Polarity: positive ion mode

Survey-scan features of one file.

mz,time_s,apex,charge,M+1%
595.175,201,1.6e2,1,29
599.173,204,8.6e1,-,-
141.964,205,7.1e1,-,-
787.243,208,6.5e1,-,-
611.171,210,1.6e2,1,30
347.145,213,7.9e1,-,-
438.195,214,1.3e2,-,-
436.186,215,1.4e2,-,-
1161.308,216,5.3e2,1,57
1742.465,216,1.5e2,-,-
1215.233,216,8.6e1,-,-
582.162,216,2.5e3,1,26
580.153,216,2.0e2,-,-
563.149,216,1.7e2,1,29
579.147,216,1.2e2,-,-
608.111,216,8.6e1,-,-
438.196,218,1.3e2,-,-
177.060,219,1.5e2,-,-
401.168,222,1.2e2,-,-
773.223,222,9.1e1,-,-
141.965,225,6.0e1,-,-
582.163,227,4.2e3,1,23
1741.458,227,5.1e2,1,88
563.148,227,2.6e2,-,-
1214.219,227,1.1e2,1,103
581.734,227,8.9e1,-,-
1161.307,228,5.6e2,1,53
579.142,228,2.9e2,-,-
580.151,228,2.7e2,-,-
613.151,228,1.7e2,1,31
597.159,228,9.0e1,1,22
608.117,228,8.8e1,-,-
727.217,229,1.1e2,1,48
406.178,230,7.8e1,-,-
634.071,231,6.6e1,-,-
634.079,231,6.0e1,-,-
245.194,232,1.9e2,-,-
1145.316,232,2.4e2,1,65
1725.456,232,9.3e1,-,-
566.167,233,2.3e3,1,26
547.154,233,1.9e2,1,35
1709.457,233,8.3e1,-,-
233.089,233,9.1e1,-,-
612.175,235,3.0e3,1,26
610.162,235,1.9e2,-,-
1221.326,235,1.7e2,-,-
643.162,235,1.4e2,-,-
664.084,235,1.3e2,-,-
665.089,235,1.3e2,1,31
609.158,235,1.1e2,-,-
1274.234,235,7.7e1,1,97
449.119,236,2.0e2,-,-
515.150,236,8.4e1,-,-
757.231,237,6.2e1,-,-
727.220,238,2.2e2,1,30
595.178,239,4.6e2,1,33
337.063,240,2.6e2,-,-
653.322,242,8.0e1,-,-
1183.230,243,1.2e2,-,-
1129.315,243,4.2e2,1,59
1694.475,243,3.8e2,1,54
1182.225,243,9.7e1,-,-
1747.382,243,6.1e1,-,-
566.166,244,4.1e3,1,22
547.152,244,3.8e2,1,27
245.194,244,1.9e2,-,-
957.159,244,7.7e1,-,-
727.218,245,1.0e2,-,-
340.082,245,5.7e2,1,22
956.143,245,8.1e1,-,-
731.065,245,6.1e1,1,35
611.171,246,2.4e2,1,29
449.108,247,2.6e3,-,-
450.120,247,7.1e2,1,24
773.204,248,1.8e3,1,39
1337.370,249,8.3e1,1,70
566.167,249,2.5e3,-,-
547.155,249,2.6e2,-,-
1129.312,249,1.6e2,1,54
1693.451,249,7.9e1,-,-
1182.225,249,7.8e1,1,98
236.188,256,4.6e2,-,-
596.180,257,2.8e3,1,25
433.124,257,2.5e2,-,-
649.094,257,1.3e2,1,34
1242.251,257,1.1e2,1,81
596.400,257,7.1e1,-,-
617.154,257,6.7e1,-,-
648.092,257,1.4e2,-,-
480.231,260,8.4e2,1,28
579.181,261,7.1e1,-,-
611.166,261,7.6e1,-,-
757.209,263,2.0e3,1,40
565.163,263,2.8e2,-,-
179.075,263,1.7e2,-,-
105.038,263,7.4e1,-,-
463.139,264,1.4e2,-,-
787.212,265,8.7e3,1,31
626.190,265,3.2e3,1,24
1411.393,265,1.2e2,-,-
